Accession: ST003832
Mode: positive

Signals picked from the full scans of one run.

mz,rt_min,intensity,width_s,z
288.119,3.19,1.5e6,27,1
331.080,3.19,1.1e6,14,1
308.102,3.19,8.5e5,12,-
484.163,3.19,8.4e5,9,1
429.102,3.19,7.7e5,12,-
367.151,3.19,7.2e5,11,1
277.072,3.19,5.3e5,14,1
289.091,3.21,1.4e6,24,1
127.039,3.21,7.3e5,24,1
343.130,3.21,6.2e5,26,-
169.061,3.29,7.5e5,27,-
185.092,3.31,1.0e7,32,1
354.120,3.31,5.8e6,21,1
353.123,3.31,1.5e6,21,-
359.075,3.31,6.1e5,21,1
319.082,3.31,5.3e5,21,1
170.081,3.34,2.5e6,21,1
398.109,3.34,6.7e5,29,-
113.071,3.36,1.3e7,20,1
167.082,3.36,5.2e5,29,-
95.060,3.39,6.9e5,21,-
127.087,3.41,2.7e6,17,1
232.154,3.41,9.1e5,27,1
118.086,3.61,1.4e6,120,-
83.060,3.61,5.9e5,215,-
338.125,3.69,7.7e5,20,1
335.105,3.71,1.1e6,74,1
180.087,3.81,6.6e7,42,1
252.107,3.81,5.8e5,22,-
157.097,3.86,9.3e6,21,1
162.076,3.86,9.5e5,46,1
488.142,3.99,1.1e7,49,-
130.050,3.99,8.4e5,22,-
143.082,4.01,1.9e7,19,1
136.062,4.01,5.4e5,24,-
387.070,4.04,9.4e5,48,1
493.097,4.09,1.7e6,51,1
455.119,4.09,1.5e6,49,-
217.082,4.11,4.2e6,22,1
487.145,4.11,2.7e6,46,-
437.108,4.11,7.3e5,54,-
461.070,4.11,6.0e5,58,1
382.114,4.14,7.4e6,40,1
456.115,4.14,6.4e6,51,1
438.104,4.14,2.6e6,57,1
489.145,4.14,1.9e6,49,1
381.118,4.14,1.8e6,40,-
199.071,4.14,1.2e6,24,1
148.060,4.16,6.5e5,10,-
117.085,4.24,4.5e6,13,1
166.086,4.24,2.2e6,6,-
425.108,4.24,6.2e5,21,-
486.126,4.24,5.5e5,21,-
442.136,4.26,1.3e6,39,1
220.118,4.29,4.0e6,49,-
176.113,4.31,1.3e7,6,-
470.095,4.31,7.8e6,28,1
289.055,4.31,7.7e6,34,1
426.104,4.31,2.6e6,22,-
240.071,4.31,2.4e6,24,1
469.098,4.31,2.0e6,28,-
808.584,4.31,1.1e6,43,-
245.026,4.31,6.8e5,43,-
475.050,4.38,8.5e5,37,-
511.121,4.38,6.4e5,25,1
166.086,4.43,2.2e7,10,1
397.113,4.43,6.6e5,39,-
398.109,4.46,2.7e6,40,-
172.106,4.46,1.9e6,25,-
628.173,4.46,1.4e6,19,1
201.087,4.46,1.2e6,45,1
758.567,4.46,1.0e6,50,1
618.146,4.46,7.5e5,19,1
454.134,4.46,7.4e5,28,1
646.221,4.46,7.0e5,21,1
784.583,4.46,6.3e5,46,1
809.587,4.46,5.8e5,42,-
628.210,4.46,5.7e5,30,1
176.114,4.48,4.1e7,13,1
129.105,4.48,1.8e7,27,-
120.081,4.48,7.0e6,25,1
175.110,4.48,3.9e6,25,-
128.101,4.48,1.7e6,22,-
464.161,4.48,1.2e6,22,1
126.101,4.48,8.2e5,25,-
576.173,4.48,6.9e5,28,-
733.556,4.48,6.7e5,46,-
245.095,4.53,5.3e5,46,-
586.200,4.56,1.3e6,27,1
148.060,4.61,2.4e6,22,-
113.071,4.61,1.4e6,58,1
410.109,4.63,2.8e6,64,-
120.066,4.66,1.0e6,24,-
428.120,4.73,8.8e6,54,1
427.124,4.73,2.1e6,52,-
206.066,4.73,1.4e6,124,-
409.113,4.73,7.5e5,61,-
424.125,4.78,8.4e5,45,-
432.079,4.78,5.1e5,63,-
148.060,4.80,3.0e6,21,1
433.075,4.80,2.0e6,60,-
132.102,4.88,2.1e6,6,-
139.119,4.93,3.3e6,6,-
132.102,4.98,1.1e7,7,1
111.055,5.00,1.3e6,7,1
247.092,5.00,1.1e6,30,-
173.092,5.03,2.4e7,21,1
155.082,5.03,7.5e5,27,-
129.066,5.10,1.7e6,19,1
111.055,5.10,1.5e6,13,1
541.192,5.10,5.5e5,35,-
542.189,5.13,2.4e6,39,1
524.178,5.13,1.1e6,49,1
308.097,5.13,7.2e5,38,1
139.119,5.15,1.4e7,13,-
549.206,5.15,1.2e6,29,1
584.199,5.18,1.1e6,48,1
132.102,5.20,1.8e7,20,1
83.060,5.20,6.4e5,79,-
591.216,5.20,5.9e5,45,1
616.224,5.20,5.9e5,38,-
531.195,5.20,5.6e5,51,-
118.086,5.23,1.8e6,100,-
124.087,5.23,7.4e5,256,-
132.102,5.43,1.5e7,8,-
204.123,5.45,1.4e6,27,1
120.066,5.50,1.3e6,51,-
92.110,5.58,3.2e6,35,-
162.076,5.60,2.0e6,37,1
556.204,5.60,6.0e5,27,1
132.102,5.63,2.3e7,15,-
86.096,5.63,5.5e6,22,-
139.119,5.65,1.8e7,16,-
138.049,5.73,6.0e5,6,-
289.091,5.73,5.1e5,34,1
132.102,5.75,2.5e7,6,1
139.119,5.75,2.0e7,15,-
138.116,5.75,1.0e6,33,-
120.066,5.78,7.2e6,9,-
86.096,5.78,6.0e6,19,1
92.110,5.78,3.4e6,19,-
150.058,5.78,2.6e6,6,-
263.076,5.78,1.0e6,34,1
304.150,5.83,2.1e6,27,-
311.167,5.83,1.1e6,28,1
173.056,5.85,4.1e6,36,1
113.071,5.85,1.5e6,39,1
277.102,5.85,1.0e6,21,1
231.109,5.85,7.0e5,24,-
104.071,5.85,6.9e5,145,-
392.118,5.85,5.8e5,84,1
120.066,5.90,1.1e7,6,-
102.055,5.93,1.2e7,9,-
150.058,5.95,7.6e6,10,-
292.113,5.95,1.8e6,21,-
192.050,5.95,6.3e5,25,-
328.120,5.95,5.9e5,18,-
205.097,6.00,3.4e6,24,1
199.108,6.00,6.8e5,25,-
156.072,6.03,2.3e7,27,-
150.058,6.03,8.6e6,15,1
138.049,6.03,6.2e6,27,1
133.032,6.03,3.7e6,27,-
188.071,6.03,3.4e6,24,1
138.076,6.03,1.2e6,19,-
158.068,6.03,1.0e6,27,-
155.069,6.03,9.7e5,25,-
109.063,6.03,8.9e5,24,-
216.134,6.03,8.5e5,24,-
233.077,6.03,8.3e5,58,-
205.082,6.03,7.5e5,93,1
102.055,6.05,1.6e7,15,1
120.066,6.05,1.5e7,10,1
512.142,6.05,6.2e5,42,1
203.103,6.08,2.5e7,19,1
118.086,6.13,2.1e6,40,-
530.152,6.20,9.8e5,39,-
138.076,6.22,1.1e6,21,-
222.097,6.25,1.1e6,28,1
141.066,6.27,1.2e6,18,1
119.082,6.27,5.6e5,40,-
132.102,6.30,3.3e6,11,-
159.076,6.30,1.8e6,16,1
100.112,6.30,8.7e5,144,-
178.123,6.53,6.5e5,32,1
139.119,6.55,2.0e6,17,-
176.114,6.58,3.3e6,29,-
102.128,6.63,7.7e5,21,1
132.102,6.65,2.8e6,17,-
202.119,6.68,1.1e6,32,1
173.056,6.70,1.6e6,20,1
158.154,6.70,6.0e5,26,1
307.113,6.78,2.0e6,26,1
292.113,6.78,7.5e5,21,1
118.086,6.80,4.0e6,21,1
116.071,6.83,1.4e6,5,-
120.066,6.88,6.9e6,30,-
118.086,6.90,5.1e6,21,1
124.100,6.90,4.4e6,18,-
77.091,6.90,1.0e6,18,-
117.074,6.90,9.3e5,6,-
230.186,6.98,2.2e6,12,1
88.112,7.05,1.4e6,12,1
70.065,7.10,1.5e6,12,1
75.076,7.13,7.5e5,21,-
165.051,7.13,7.5e5,36,1
116.067,7.13,5.5e5,21,-
116.066,7.13,5.2e5,15,-
122.084,7.15,1.5e7,13,-
170.129,7.15,9.9e5,9,1
526.157,7.15,5.2e5,21,-
241.154,7.15,5.1e5,18,-
116.071,7.18,7.2e7,22,1
117.074,7.18,4.4e6,15,1
479.081,7.18,1.2e6,18,1
554.152,7.18,1.2e6,12,1
124.100,7.18,9.6e5,19,-
261.071,7.18,9.2e5,50,1
572.162,7.18,7.2e5,12,1
121.081,7.18,6.4e5,21,-
475.129,7.18,5.8e5,13,-
687.225,7.18,5.2e5,9,1
594.145,7.18,5.1e5,10,1
473.129,7.20,7.2e5,13,-
455.118,7.20,6.3e5,15,-
438.104,7.23,9.2e5,13,1
117.074,7.25,3.6e6,13,-
474.126,7.25,3.0e6,15,-
456.115,7.25,2.6e6,13,1
396.094,7.25,1.6e6,21,1
271.092,7.25,6.4e5,13,1
364.087,7.28,2.2e6,10,1
462.124,7.28,1.9e6,12,1
157.061,7.28,8.6e5,10,1
139.050,7.28,6.3e5,10,-
405.113,7.28,5.6e5,12,1
234.097,7.30,1.5e6,16,1
347.060,7.30,1.2e6,10,1
247.092,7.33,1.8e6,15,1
441.103,7.33,6.1e5,33,-
424.089,7.35,7.1e5,51,-
275.087,7.38,5.5e5,22,1
442.099,7.40,2.5e6,36,-
130.068,7.40,9.5e5,7,-
447.055,7.40,6.7e5,41,1
188.101,7.40,6.1e5,13,-
192.108,7.43,1.7e7,15,1
182.081,7.43,1.1e7,13,1
174.085,7.43,3.4e6,15,-
145.100,7.43,3.0e6,13,-
165.055,7.43,2.4e6,13,1
136.076,7.43,2.4e6,13,1
191.105,7.43,1.4e6,13,-
127.076,7.43,5.5e5,13,-
262.092,7.45,1.3e6,18,1
444.149,7.45,9.6e5,13,1
454.177,7.48,1.5e6,13,1
189.087,7.50,2.1e6,15,1
321.129,7.50,8.8e5,21,-
378.139,7.53,2.8e6,23,1
384.153,7.53,5.6e5,23,1
263.076,7.55,1.2e7,23,1
245.065,7.55,2.7e6,23,1
217.082,7.55,8.7e5,26,1
285.058,7.55,7.6e5,24,1
124.100,7.60,5.9e5,12,-
162.113,7.63,5.5e6,15,1
89.034,7.63,3.3e6,9,1
206.102,7.68,1.2e6,18,1
144.029,7.68,5.7e5,24,-
327.103,7.68,5.6e5,24,1
190.035,7.70,2.8e6,24,1
146.118,7.70,1.7e6,15,1
246.001,7.70,5.4e5,24,-
230.027,7.73,4.4e6,24,1
225.072,7.73,4.3e6,23,1
208.045,7.73,1.7e6,23,-
124.100,7.75,9.8e5,9,-
253.103,7.78,5.3e5,20,1
155.045,7.80,2.4e6,15,1
173.056,7.80,9.8e5,27,-
195.038,7.83,1.0e6,14,1
288.119,7.85,1.0e6,14,1
274.103,7.91,1.2e6,18,1
207.061,7.93,7.7e5,20,-
122.084,8.01,4.7e6,35,-
70.065,8.01,5.4e5,21,1
117.074,8.03,1.3e6,18,-
250.105,8.03,1.1e6,12,1
173.092,8.03,6.1e5,16,1
166.053,8.05,1.5e7,13,1
172.067,8.10,2.3e7,13,-
154.044,8.10,1.8e6,13,-
171.064,8.10,1.0e6,13,-
174.063,8.10,1.0e6,13,-
149.027,8.10,8.3e5,15,1
203.066,8.20,5.2e6,13,1
185.056,8.23,1.3e6,13,1
354.102,8.25,2.8e6,21,1
296.097,8.25,6.7e5,21,-
204.087,8.30,8.2e5,13,1
247.057,8.33,1.1e7,12,1
314.053,8.33,1.3e6,10,1
269.039,8.33,9.9e5,19,1
173.021,8.33,5.4e5,12,-
391.080,8.33,5.1e5,10,1
298.093,8.35,8.1e6,15,1
297.097,8.35,1.9e6,15,-
281.067,8.35,5.2e5,15,1
219.097,8.42,3.7e6,16,1
303.049,8.42,2.4e6,21,1
171.113,8.42,2.0e6,43,1
104.071,8.42,1.4e6,38,-
252.144,8.42,7.0e5,15,1
302.052,8.42,6.2e5,19,-
319.022,8.42,6.0e5,18,1
174.040,8.47,7.9e6,16,-
195.061,8.47,5.6e5,28,-
132.066,8.50,5.4e6,4,-
156.077,8.50,3.5e6,4,-
214.032,8.50,1.1e6,21,-
234.077,8.50,6.4e5,43,1
166.071,8.50,6.1e5,26,-
192.050,8.52,9.4e6,21,1
232.043,8.52,4.5e6,10,1
118.086,8.52,2.5e6,18,-
257.076,8.52,2.0e6,13,1
221.113,8.52,8.0e5,18,1
250.092,8.52,6.8e5,35,-
212.095,8.55,3.5e7,26,1
174.040,8.55,1.1e7,7,1
247.092,8.55,8.4e6,12,1
210.061,8.55,2.7e6,10,1
209.077,8.55,2.0e6,16,1
308.078,8.55,1.9e6,9,1
291.051,8.55,1.9e6,9,1
208.045,8.55,1.9e6,26,1
191.066,8.55,1.8e6,15,1
155.045,8.55,1.5e6,13,-
107.065,8.55,1.3e6,6,-
176.055,8.55,1.0e6,12,-
313.033,8.55,8.7e5,9,1
146.045,8.55,8.3e5,12,-
156.029,8.55,8.0e5,15,-
342.044,8.55,6.5e5,13,-
280.102,8.55,6.1e5,12,-
144.029,8.55,5.9e5,28,-
713.066,8.57,5.8e6,12,1
711.068,8.57,4.3e6,12,1
338.050,8.57,2.0e6,13,-
340.047,8.57,1.9e6,12,-
89.034,8.57,1.5e6,7,-
336.053,8.57,1.1e6,13,-
147.029,8.57,8.4e5,9,-
148.061,8.57,7.7e5,22,-
285.046,8.57,6.4e5,10,-
497.059,8.57,6.3e5,10,-
179.040,8.57,5.7e5,13,-
120.066,8.60,3.1e7,10,1
102.055,8.60,5.0e6,10,1
86.060,8.60,3.0e6,6,1
717.060,8.60,2.7e6,12,1
74.060,8.60,2.4e6,9,-
709.071,8.60,2.3e6,12,1
78.067,8.60,1.5e6,7,-
446.053,8.60,1.4e6,12,-
444.056,8.60,1.0e6,12,-
499.056,8.60,1.0e6,10,-
448.050,8.60,9.4e5,10,-
177.043,8.60,7.0e5,12,-
501.053,8.60,6.9e5,10,-
707.075,8.60,6.8e5,10,-
165.088,8.62,4.9e7,10,-
156.077,8.62,3.0e7,10,1
125.076,8.62,1.5e7,9,-
104.107,8.62,7.2e6,28,-
118.079,8.62,3.7e6,10,-
118.086,8.62,2.9e6,15,-
164.085,8.62,1.9e6,10,-
265.066,8.62,1.2e6,10,1
248.040,8.62,1.2e6,10,1
110.071,8.62,1.0e6,10,-
265.111,8.62,9.5e5,28,-
270.148,8.62,7.5e5,32,-
239.139,8.62,6.5e5,28,-
164.091,8.62,5.9e5,12,-
132.066,8.65,1.5e8,12,1
203.066,8.65,2.4e7,16,1
133.069,8.65,8.8e6,12,1
185.056,8.65,2.9e6,18,1
114.055,8.65,7.6e5,12,-
167.045,8.65,7.1e5,18,-
184.073,8.65,6.3e5,21,-
94.062,8.69,7.7e5,6,-
258.110,8.74,1.4e8,18,1
225.048,8.74,1.4e6,18,-
280.092,8.77,1.1e6,15,1
129.066,8.77,7.1e5,15,1
125.000,8.77,6.6e5,10,-
86.060,8.79,1.7e6,10,-
